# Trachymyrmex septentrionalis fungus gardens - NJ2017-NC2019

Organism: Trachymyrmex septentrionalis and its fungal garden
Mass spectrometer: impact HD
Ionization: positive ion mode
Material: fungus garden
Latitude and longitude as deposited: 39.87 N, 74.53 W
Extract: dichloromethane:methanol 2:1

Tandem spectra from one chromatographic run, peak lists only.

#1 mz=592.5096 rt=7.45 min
Product m/z abundance %
=======================
121.0709    7
169.1211    6
440.3849    9
450.3669    14
451.3707    5
464.3858    18
465.3857    8
574.4948    12
589.4449    6
592.5081    100

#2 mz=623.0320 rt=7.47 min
Product m/z abundance %
=======================
393.9630    17
413.9707    13
415.9650    12
455.9823    15
475.9899    19
477.9841    32
540.0043    82
541.0073    9
558.0150    30
623.0316    100

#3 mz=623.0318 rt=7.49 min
Product m/z abundance %
=======================
331.9414    9
393.9622    18
413.9682    10
415.9662    11
455.9810    13
475.9899    17
477.9839    31
540.0032    84
558.0143    28
623.0315    100

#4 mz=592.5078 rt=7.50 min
Product m/z abundance %
=======================
121.0701    7
147.0890    5
440.3820    10
450.3684    16
464.3819    15
465.3885    11
480.3806    6
574.4989    6
590.4476    5
592.5089    100

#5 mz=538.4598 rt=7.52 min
Product m/z abundance %
=======================
256.2446    3
282.2675    3
311.2821    3
422.3719    3
440.3826    100
441.3866    35
442.3915    6
520.4493    7
536.4432    54
538.4589    38

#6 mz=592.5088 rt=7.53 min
Product m/z abundance %
=======================
121.0718    6
137.1046    6
440.3832    11
450.3695    15
464.3831    21
465.3865    11
480.3822    9
564.5154    5
574.4928    11
592.5079    100

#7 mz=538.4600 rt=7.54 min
Product m/z abundance %
=======================
256.2461    8
311.2805    6
422.3697    4
440.3829    100
441.3862    27
442.3872    6
520.4487    9
521.4529    4
536.4432    45
538.4582    45

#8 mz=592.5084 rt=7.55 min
Product m/z abundance %
=======================
121.0690    6
245.2084    6
440.3832    8
450.3667    16
464.3836    22
465.3857    7
480.3771    7
574.4982    8
590.4433    7
592.5071    100

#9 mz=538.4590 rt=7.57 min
Product m/z abundance %
=======================
256.2491    5
311.2814    3
422.3701    3
440.3833    100
441.3860    35
442.3916    6
520.4473    10
521.4570    4
536.4432    46
538.4583    34

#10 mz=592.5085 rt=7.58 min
Product m/z abundance %
=======================
121.0703    6
440.3843    9
450.3672    15
464.3848    17
465.3871    10
480.3788    6
574.5002    13
589.4774    6
590.4831    5
592.5079    100

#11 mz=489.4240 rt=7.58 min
Product m/z abundance %
=======================
121.0731    2
123.0087    1
180.1487    2
319.1739    1
323.1335    1
486.3960    2
487.2832    1
487.3637    4
487.4088    40
489.4231    100

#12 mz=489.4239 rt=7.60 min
Product m/z abundance %
=======================
95.0502     2
123.0091    1
180.1509    2
428.4135    2
456.4202    1
487.3503    3
487.4081    52
489.4231    100

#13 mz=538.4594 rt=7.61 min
Product m/z abundance %
=======================
256.2491    8
283.2470    7
284.2777    11
311.2814    8
440.3831    100
441.3853    43
520.4485    23
521.4500    13
536.4443    65
538.4585    92

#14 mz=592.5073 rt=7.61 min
Product m/z abundance %
=======================
405.3451    7
450.3665    15
464.3826    28
465.3925    12
480.3798    7
575.5024    6
589.4373    7
589.4730    9
590.4757    10
592.5054    100

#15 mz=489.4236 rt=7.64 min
Product m/z abundance %
=======================
135.0878    3
139.0499    2
180.1502    2
225.1662    2
230.1396    2
486.4976    2
487.3221    5
487.3599    5
487.4084    59
489.4238    100

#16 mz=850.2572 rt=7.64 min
Product m/z abundance %
=======================
223.0444    15
284.9944    14
299.0493    26
355.0607    100
356.0603    30
357.0566    14
359.0191    26
371.0915    40
372.0928    12
429.0841    22

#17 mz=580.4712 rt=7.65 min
Product m/z abundance %
=======================
121.0713    1
158.0916    1
422.3682    1
438.3711    1
562.4578    2
563.4630    1
577.4650    1
578.4534    1
578.4888    1
580.4709    100

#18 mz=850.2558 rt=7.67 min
Product m/z abundance %
=======================
223.0442    20
284.9962    17
299.0480    51
341.0084    12
355.0602    100
356.0615    34
357.0594    22
359.0199    33
371.0921    40
429.0821    22

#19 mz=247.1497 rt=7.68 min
Product m/z abundance %
=======================
83.0227     5
107.0272    10
124.0572    100
125.0607    5
148.0604    24
165.0883    10

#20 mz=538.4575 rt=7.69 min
Product m/z abundance %
=======================
256.2466    29
283.2503    20
284.2810    16
311.2812    37
440.3833    100
441.3882    25
506.3979    22
520.4511    56
521.4526    23
536.4442    26

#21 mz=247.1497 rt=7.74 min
Product m/z abundance %
=======================
65.9961     3
83.0248     4
107.0264    12
124.0570    100
125.0598    9
148.0598    19
165.0894    11

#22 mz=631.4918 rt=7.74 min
Product m/z abundance %
=======================
313.2629    3
319.2115    8
321.2264    3
349.2248    4
375.2395    3
628.4472    2
629.3719    25
629.4795    4
629.5476    2
631.4910    100

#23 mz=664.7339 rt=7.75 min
Product m/z abundance %
=======================
352.3827    31
353.3924    10
495.2592    19
551.3278    17
607.3928    7
646.7133    10
661.4854    8
661.5276    8
662.5339    7
664.7344    100

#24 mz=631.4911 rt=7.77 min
Product m/z abundance %
=======================
313.2603    2
319.2121    9
320.2148    2
349.2255    2
375.2403    3
629.3737    33
629.4471    2
629.5015    4
629.5522    2
631.4903    100

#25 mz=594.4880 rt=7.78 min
Product m/z abundance %
=======================
121.0704    2
313.2614    1
450.3626    2
464.3838    2
480.3778    2
574.4908    2
576.4766    3
591.4888    2
592.5079    15
594.4872    100

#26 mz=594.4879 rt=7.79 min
Product m/z abundance %
=======================
121.0717    1
172.1095    1
450.3664    1
464.3848    1
480.3776    1
576.4785    1
577.4871    1
591.4935    1
592.5045    8
594.4879    100

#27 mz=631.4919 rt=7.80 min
Product m/z abundance %
=======================
313.2596    2
319.2142    10
320.2154    3
321.2271    2
355.0609    2
375.2426    8
629.3721    23
629.4792    3
629.5402    2
631.4918    100

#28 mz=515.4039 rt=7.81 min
Product m/z abundance %
=======================
161.0672    5
215.1241    5
256.2473    21
283.2488    16
483.3770    78
484.3823    22
512.5014    12
513.4225    5
513.5052    9
515.4046    100

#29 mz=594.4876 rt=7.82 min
Product m/z abundance %
=======================
109.0675    1
121.0718    1
172.1105    1
450.3701    1
464.3792    1
566.4915    1
576.4792    2
577.4832    1
592.5057    4
594.4878    100

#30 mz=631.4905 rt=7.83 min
Product m/z abundance %
=======================
313.2655    2
319.2125    15
320.2168    3
321.2252    2
375.2437    7
376.2455    3
474.3096    3
629.3750    18
629.5105    3
631.4915    100

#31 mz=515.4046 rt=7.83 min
Product m/z abundance %
=======================
237.0992    8
256.2468    30
257.2496    10
283.2468    34
284.2562    7
483.3740    38
484.3798    13
512.4994    26
513.4216    14
515.4030    100

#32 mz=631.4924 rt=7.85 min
Product m/z abundance %
=======================
319.2126    21
320.2150    7
375.2442    8
376.2449    4
474.3095    5
530.3733    5
586.4362    4
629.4979    6
629.5520    4
631.4918    100

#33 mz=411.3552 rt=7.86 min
Product m/z abundance %
=======================
95.0517     10
107.0531    10
135.0877    10
149.0682    11
161.0709    13
163.0871    10
177.1040    9
209.0571    8
275.2558    10
411.3549    100

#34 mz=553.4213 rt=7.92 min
Product m/z abundance %
=======================
440.3832    5
521.4116    3
534.4672    3
550.3492    3
550.4568    3
550.6257    36
551.3527    3
551.4428    4
551.6299    19
553.4213    100

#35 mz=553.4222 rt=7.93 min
Product m/z abundance %
=======================
95.0507     3
235.1085    3
237.0962    3
440.3836    3
550.4434    4
550.6267    38
551.3559    3
551.4387    3
551.6276    17
553.4205    100

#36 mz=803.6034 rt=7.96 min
Product m/z abundance %
=======================
319.2121    8
505.3509    8
506.3510    5
545.3391    7
547.3521    5
615.4965    6
785.6043    5
800.5959    12
801.5897    100
803.6031    96

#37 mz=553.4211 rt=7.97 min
Product m/z abundance %
=======================
237.0916    3
283.2523    3
311.2893    2
450.3654    3
550.4690    6
550.6253    39
551.3560    4
551.4544    3
551.6306    28
553.4238    100

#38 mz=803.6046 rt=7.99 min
Product m/z abundance %
=======================
319.2090    5
505.3478    8
545.3416    6
547.3536    9
613.4756    5
615.4942    7
785.5966    6
800.5958    10
801.5875    84
803.6053    100

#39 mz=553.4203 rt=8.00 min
Product m/z abundance %
=======================
112.0546    8
283.2527    9
284.9948    8
355.0635    12
466.3947    10
522.4272    17
550.4577    12
550.6263    100
551.6288    50
553.4221    64

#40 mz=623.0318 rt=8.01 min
Product m/z abundance %
=======================
331.9419    14
393.9621    20
413.9694    13
415.9646    13
455.9812    21
475.9886    25
477.9853    37
540.0035    95
558.0140    31
623.0309    100

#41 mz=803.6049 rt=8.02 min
Product m/z abundance %
=======================
211.0764    3
319.2142    8
505.3455    10
545.3436    9
547.3578    9
613.4798    6
785.5983    4
800.6021    11
801.5891    100
803.6030    65

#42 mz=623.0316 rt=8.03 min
Product m/z abundance %
=======================
331.9418    11
393.9631    20
413.9703    16
415.9675    12
455.9822    23
475.9905    24
477.9848    32
540.0032    87
558.0158    31
623.0311    100

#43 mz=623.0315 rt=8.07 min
Product m/z abundance %
=======================
331.9438    10
393.9632    20
413.9685    13
415.9637    13
455.9808    18
475.9885    20
477.9848    34
540.0032    92
558.0158    33
623.0317    100

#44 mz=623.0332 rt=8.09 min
Product m/z abundance %
=======================
393.9633    17
413.9687    11
415.9667    12
455.9816    16
475.9889    14
477.9852    30
540.0043    80
541.0057    10
558.0140    24
623.0312    100

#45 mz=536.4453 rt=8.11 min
Product m/z abundance %
=======================
208.1857    65
209.1889    8
226.1976    12
311.2798    7
464.3844    18
465.3866    8
518.4334    7
533.4650    13
534.4656    10
536.4459    100

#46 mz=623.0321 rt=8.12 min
Product m/z abundance %
=======================
331.9409    14
393.9627    26
415.9669    18
455.9828    22
475.9890    20
477.9861    41
540.0027    92
558.0140    30
620.7078    11
623.0314    100

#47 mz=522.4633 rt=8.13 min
Product m/z abundance %
=======================
208.1865    14
226.1979    3
264.2543    3
438.3637    6
439.3739    4
494.4311    7
495.4315    4
519.4435    4
520.4396    5
522.4639    100

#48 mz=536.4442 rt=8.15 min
Product m/z abundance %
=======================
121.0699    7
208.1851    30
256.2505    6
264.2544    6
284.2817    8
464.3850    17
465.3879    10
533.4663    21
534.4708    10
536.4464    100

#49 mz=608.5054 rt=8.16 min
Product m/z abundance %
=======================
121.0729    4
135.0896    4
352.3820    3
355.0584    4
450.3658    4
590.4966    4
605.4260    5
606.5272    19
606.6953    4
608.5013    100

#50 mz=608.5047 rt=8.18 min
Product m/z abundance %
=======================
239.0785    5
355.0600    9
356.0578    4
450.3669    7
464.3826    7
590.4848    5
605.4012    6
605.4771    6
606.5248    26
608.5050    100

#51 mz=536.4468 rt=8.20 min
Product m/z abundance %
=======================
208.1859    100
209.1907    18
256.2466    20
311.2819    17
438.3671    33
464.3816    46
465.3863    15
518.4310    17
533.4592    41
534.4638    20

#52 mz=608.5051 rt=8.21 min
Product m/z abundance %
=======================
121.0699    4
149.0210    4
239.0771    6
355.0604    9
450.3625    5
480.3826    5
590.4951    4
605.4349    4
606.5224    21
608.5026    100

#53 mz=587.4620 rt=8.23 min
Product m/z abundance %
=======================
149.0714    5
331.2128    78
332.2213    7
333.2231    16
440.3854    14
532.4433    5
558.0095    11
585.2748    5
585.4465    24
587.4615    100

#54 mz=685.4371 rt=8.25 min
Product m/z abundance %
=======================
683.5458    1
685.4377    100

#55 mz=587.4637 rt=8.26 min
Product m/z abundance %
=======================
331.2127    45
332.2130    18
333.2250    13
440.3768    9
532.4435    8
558.0255    8
584.4810    8
585.4504    12
585.5089    10
587.4628    100

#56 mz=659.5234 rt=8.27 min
Product m/z abundance %
=======================
319.2130    20
352.3825    9
439.1963    23
495.2631    90
496.2686    16
551.3257    60
552.3286    9
607.3945    28
608.3912    10
659.5229    100

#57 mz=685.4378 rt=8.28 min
Product m/z abundance %
=======================
685.4372    100

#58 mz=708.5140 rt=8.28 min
Product m/z abundance %
=======================
439.1971    16
495.2627    96
496.2647    29
551.3270    96
552.3293    43
607.3901    100
608.3936    38
609.3944    9
663.4535    73
664.4589    33

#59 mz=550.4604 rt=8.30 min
Product m/z abundance %
=======================
109.0695    7
121.0716    7
405.3427    6
450.3685    16
464.3875    12
465.3859    8
480.3778    10
522.4766    6
532.4454    10
550.4598    100

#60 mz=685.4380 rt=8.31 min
Product m/z abundance %
=======================
685.4372    100

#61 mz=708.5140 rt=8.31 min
Product m/z abundance %
=======================
439.1978    16
495.2635    89
496.2668    30
551.3266    100
552.3305    41
607.3912    93
608.3937    43
609.3985    7
663.4543    65
664.4583    33

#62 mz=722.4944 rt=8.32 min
Product m/z abundance %
=======================
495.2627    14
496.2670    5
551.3276    16
552.3301    5
607.3895    11
608.3939    6
663.4545    8
664.4565    3
685.4370    100
686.4401    30

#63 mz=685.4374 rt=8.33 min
Product m/z abundance %
=======================
685.4374    100

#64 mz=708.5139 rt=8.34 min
Product m/z abundance %
=======================
439.1969    16
495.2627    87
496.2653    30
551.3266    100
552.3294    37
607.3909    89
608.3938    36
609.3983    8
663.4550    67
664.4597    32

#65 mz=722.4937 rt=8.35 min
Product m/z abundance %
=======================
495.2632    13
496.2666    4
551.3266    14
552.3301    5
607.3909    11
608.3935    5
663.4556    8
664.4569    4
685.4374    100
686.4406    29

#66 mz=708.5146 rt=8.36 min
Product m/z abundance %
=======================
439.1982    17
495.2625    86
496.2657    28
551.3266    94
552.3307    40
607.3910    100
608.3953    49
609.3975    10
663.4540    76
664.4573    39

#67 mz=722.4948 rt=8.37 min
Product m/z abundance %
=======================
495.2627    16
496.2650    4
551.3272    15
552.3299    6
607.3915    13
608.3952    6
663.4549    8
664.4597    4
685.4375    100
686.4412    30

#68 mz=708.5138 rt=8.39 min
Product m/z abundance %
=======================
439.1974    15
495.2625    83
496.2658    29
551.3275    100
552.3306    38
607.3907    93
608.3944    42
663.4557    72
664.4581    36
665.4609    9

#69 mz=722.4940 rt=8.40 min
Product m/z abundance %
=======================
495.2622    15
496.2662    5
551.3266    17
552.3290    6
607.3911    13
608.3948    6
663.4543    9
664.4585    4
685.4374    100
686.4405    29

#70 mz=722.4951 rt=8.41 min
Product m/z abundance %
=======================
495.2627    16
496.2663    5
551.3269    18
552.3303    7
607.3914    17
608.3941    7
663.4549    9
664.4580    5
685.4373    100
686.4417    30

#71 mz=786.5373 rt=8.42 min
Product m/z abundance %
=======================
124.0570    100
125.0567    7
495.2623    25
496.2679    7
551.3264    32
552.3290    12
607.3903    29
608.3911    14
663.4543    24
664.4596    12

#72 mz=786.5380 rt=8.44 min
Product m/z abundance %
=======================
124.0572    100
125.0589    11
495.2624    22
496.2654    9
551.3270    28
552.3304    12
607.3923    28
608.3953    11
663.4550    23
664.4586    9

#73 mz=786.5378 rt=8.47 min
Product m/z abundance %
=======================
124.0571    100
125.0579    11
495.2632    26
496.2661    8
551.3270    31
552.3292    11
607.3911    25
608.3959    12
663.4549    20
664.4578    10

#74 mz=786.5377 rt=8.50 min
Product m/z abundance %
=======================
124.0571    100
125.0594    9
495.2622    23
496.2643    7
551.3279    31
552.3311    9
607.3936    25
608.3926    14
663.4555    15
664.4581    9

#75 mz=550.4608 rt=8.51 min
Product m/z abundance %
=======================
121.0713    7
126.0631    5
440.3815    6
450.3663    12
464.3846    31
465.3848    10
466.3965    6
522.4669    5
532.4520    8
550.4594    100

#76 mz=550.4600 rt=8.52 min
Product m/z abundance %
=======================
121.0697    5
231.1920    5
405.3441    5
450.3684    10
451.3731    5
464.3830    22
465.3890    7
480.3829    4
532.4517    7
550.4611    100

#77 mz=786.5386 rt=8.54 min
Product m/z abundance %
=======================
124.0567    100
495.2651    22
507.3629    17
551.3290    31
607.3816    27
608.4007    12
663.4609    11
664.4640    8
783.5905    7
784.5877    8

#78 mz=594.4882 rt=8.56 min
Product m/z abundance %
=======================
97.0664     1
172.1087    2
311.2809    1
422.3713    1
440.3818    1
562.4905    1
591.4980    1
592.5128    2
592.6766    1
594.4868    100

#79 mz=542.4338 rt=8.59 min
Product m/z abundance %
=======================
256.2469    12
283.2484    5
284.2812    5
285.2811    2
311.2842    9
514.4326    2
539.4459    2
540.4860    2
540.5326    14
542.4332    100

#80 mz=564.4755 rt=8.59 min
Product m/z abundance %
=======================
284.2811    9
440.3796    9
450.3653    11
464.3834    11
480.3759    7
536.4813    6
546.4613    7
547.4735    6
562.4587    19
564.4747    100

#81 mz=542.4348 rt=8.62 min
Product m/z abundance %
=======================
120.0510    3
256.2480    8
283.2492    5
284.2511    2
284.2805    5
311.2829    9
312.2852    2
539.4843    2
540.5314    10
542.4330    100

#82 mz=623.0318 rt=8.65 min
Product m/z abundance %
=======================
393.9619    21
413.9707    14
455.9810    13
475.9879    18
477.9831    27
540.0041    76
541.0063    13
558.0161    25
620.7097    16
623.0328    100

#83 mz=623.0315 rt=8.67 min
Product m/z abundance %
=======================
331.9422    15
393.9634    26
413.9689    12
455.9817    21
475.9882    19
477.9838    40
540.0032    91
558.0141    37
620.7057    19
623.0331    100

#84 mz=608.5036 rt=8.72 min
Product m/z abundance %
=======================
121.0707    1
422.3723    1
440.3784    1
441.3907    1
576.4829    1
605.4270    1
606.4939    2
606.5311    2
606.6879    1
608.5035    100

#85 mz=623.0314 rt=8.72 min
Product m/z abundance %
=======================
331.9439    13
393.9615    15
415.9673    15
455.9814    21
475.9889    18
477.9885    36
540.0033    87
558.0133    29
620.7079    18
623.0322    100

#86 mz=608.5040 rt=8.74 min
Product m/z abundance %
=======================
121.0723    1
133.0693    1
186.1267    1
422.3672    1
437.1921    1
440.3817    1
576.4828    1
606.4885    1
606.5596    1
608.5038    100

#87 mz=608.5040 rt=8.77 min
Product m/z abundance %
=======================
186.1249    1
203.1593    1
422.3682    1
440.3847    1
450.3752    1
576.4769    1
605.4975    1
606.4868    1
606.5272    1
608.5038    100

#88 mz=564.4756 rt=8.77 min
Product m/z abundance %
=======================
109.0694    6
208.1859    11
450.3723    10
464.3849    21
465.3863    7
480.3801    6
546.4681    8
547.4634    6
562.4651    13
564.4746    100

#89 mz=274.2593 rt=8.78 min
Product m/z abundance %
=======================
88.0412     12
106.0526    14
254.2304    7
256.2465    20
257.2499    5
274.2598    100

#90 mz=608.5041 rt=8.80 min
Product m/z abundance %
=======================
109.0680    1
121.0705    1
154.0963    1
186.1278    1
440.3794    1
576.4722    1
590.4976    1
606.4907    1
606.5657    1
608.5038    100

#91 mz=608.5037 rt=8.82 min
Product m/z abundance %
=======================
109.0694    1
121.0703    1
154.0991    1
186.1264    2
576.4791    1
580.5116    1
590.4929    1
606.4946    1
606.5448    1
608.5032    100

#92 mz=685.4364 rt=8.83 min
Product m/z abundance %
=======================
264.2577    3
277.1249    5
282.2660    9
300.2721    4
301.2859    3
666.6443    7
667.6395    4
682.6315    2
683.5972    3
685.4366    100

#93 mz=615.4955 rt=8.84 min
Product m/z abundance %
=======================
331.2123    53
332.2174    18
333.2234    8
334.2315    4
612.5237    13
613.4692    4
613.5180    9
615.4947    100

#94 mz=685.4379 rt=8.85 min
Product m/z abundance %
=======================
264.2524    5
265.2368    3
277.1256    4
283.2674    4
355.0588    3
359.0177    3
648.6190    3
666.6392    6
668.6484    3
685.4360    100

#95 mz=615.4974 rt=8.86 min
Product m/z abundance %
=======================
123.0108    6
331.2132    61
332.2171    22
333.2257    18
347.1787    5
594.5095    8
612.5231    15
613.3630    7
613.5189    18
615.4943    100

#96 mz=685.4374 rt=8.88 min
Product m/z abundance %
=======================
264.2556    3
282.2654    9
300.2769    4
359.0178    4
648.6288    4
666.6384    9
682.5540    4
683.5479    3
683.5997    3
685.4345    100

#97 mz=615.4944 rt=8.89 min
Product m/z abundance %
=======================
311.2861    4
331.2126    44
332.2184    18
333.2273    13
612.5191    15
613.3826    4
613.5012    11
613.5518    12
615.4928    100

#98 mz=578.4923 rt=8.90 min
Product m/z abundance %
=======================
121.0719    6
450.3722    11
464.3843    14
465.3848    5
466.3951    5
550.4966    5
560.4760    8
575.3865    5
576.4823    8
578.4915    100

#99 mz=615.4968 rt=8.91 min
Product m/z abundance %
=======================
331.2152    42
332.2154    9
333.2300    25
597.4923    6
612.5262    21
612.5886    6
613.3645    6
613.4913    7
613.5455    17
615.4935    100

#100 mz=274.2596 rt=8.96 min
Product m/z abundance %
=======================
88.0389     9
100.0417    9
102.0606    5
254.2318    7
255.2310    5
256.2469    10
272.2448    8
274.2589    100

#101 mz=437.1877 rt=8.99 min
Product m/z abundance %
=======================
100.0771    10
193.0609    5
209.0570    4
251.1079    4
267.1022    7
293.1268    5
303.1067    5
435.1728    5
435.2171    10
437.1872    100

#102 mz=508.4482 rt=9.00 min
Product m/z abundance %
=======================
86.0606     2
209.0652    1
256.2486    4
283.2504    10
337.3021    2
437.1848    2
491.4807    2
506.4268    2
508.4480    100

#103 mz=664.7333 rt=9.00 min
Product m/z abundance %
=======================
352.3854    29
353.3890    8
437.1862    4
439.1942    4
495.2665    7
551.3256    9
607.3939    4
661.5425    4
662.5828    7
664.7348    100

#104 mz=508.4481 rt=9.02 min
Product m/z abundance %
=======================
109.0678    1
168.1120    1
228.2141    1
256.2461    9
283.2496    6
437.1817    2
505.2719    1
505.3280    1
508.4487    100

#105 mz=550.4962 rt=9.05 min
Product m/z abundance %
=======================
109.0684    1
110.0292    1
121.0724    1
128.1129    2
181.0577    1
210.1694    1
296.3162    3
548.2993    1
548.4899    1
550.4966    100

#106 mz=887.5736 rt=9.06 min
Product m/z abundance %
=======================
515.2357    4
575.2633    12
576.2632    4
593.2740    3
720.6146    2
827.5448    4
885.5416    4
885.6122    3
885.7074    2
887.5722    100

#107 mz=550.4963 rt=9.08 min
Product m/z abundance %
=======================
119.0552    1
128.1143    2
129.0850    1
175.1234    1
187.1261    1
261.1339    1
520.4504    1
547.5057    1
548.4834    3
550.4961    100

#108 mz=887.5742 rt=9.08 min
Product m/z abundance %
=======================
64.9371     3
459.2108    5
515.2442    3
516.2562    3
517.2451    3
575.2634    13
576.2666    5
827.5635    2
885.5584    6
887.5726    100

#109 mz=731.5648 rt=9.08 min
Product m/z abundance %
=======================
319.2117    14
320.2259    2
321.2327    3
433.3019    100
434.3054    30
437.1803    3
664.5826    5
713.5507    3
729.5521    27
731.5673    41

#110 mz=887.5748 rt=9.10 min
Product m/z abundance %
=======================
473.2294    4
515.2422    7
575.2604    15
576.2631    4
577.2700    2
593.2679    4
721.6083    2
869.5635    3
885.5627    8
887.5745    100

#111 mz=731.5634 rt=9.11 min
Product m/z abundance %
=======================
319.2120    16
321.2329    5
433.3030    100
434.3049    36
435.3078    5
687.4481    3
713.5516    4
728.5840    6
729.5529    41
731.5606    64

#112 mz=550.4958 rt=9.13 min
Product m/z abundance %
=======================
129.0849    1
158.9426    1
237.0934    2
311.2762    1
466.4023    2
520.4542    2
547.3234    1
547.3843    2
548.5098    2
550.4973    100

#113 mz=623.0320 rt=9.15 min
Product m/z abundance %
=======================
331.9419    8
393.9618    20
413.9719    9
455.9806    17
475.9899    15
477.9850    31
540.0027    80
541.0080    11
558.0140    26
623.0317    100

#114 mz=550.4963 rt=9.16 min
Product m/z abundance %
=======================
80.9103     2
95.0503     2
128.1127    4
223.0462    1
422.3689    1
466.4041    3
467.4017    1
520.4465    2
550.4966    100

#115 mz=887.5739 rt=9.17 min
Product m/z abundance %
=======================
459.2125    3
515.2375    9
516.2490    4
575.2626    22
576.2674    11
577.2650    3
593.2725    4
827.5482    5
885.5551    18
887.5712    100

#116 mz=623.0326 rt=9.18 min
Product m/z abundance %
=======================
331.9432    10
393.9625    15
415.9650    10
455.9833    15
475.9901    16
477.9849    34
540.0043    81
541.0064    10
558.0157    29
623.0309    100

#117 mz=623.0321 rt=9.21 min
Product m/z abundance %
=======================
331.9427    12
393.9623    18
415.9654    11
455.9821    19
475.9903    22
477.9849    35
540.0038    81
541.0078    8
558.0150    28
623.0322    100

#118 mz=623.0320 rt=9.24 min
Product m/z abundance %
=======================
331.9432    10
393.9637    17
413.9704    12
415.9670    10
455.9801    16
475.9885    19
477.9846    32
540.0038    76
558.0138    28
623.0324    100
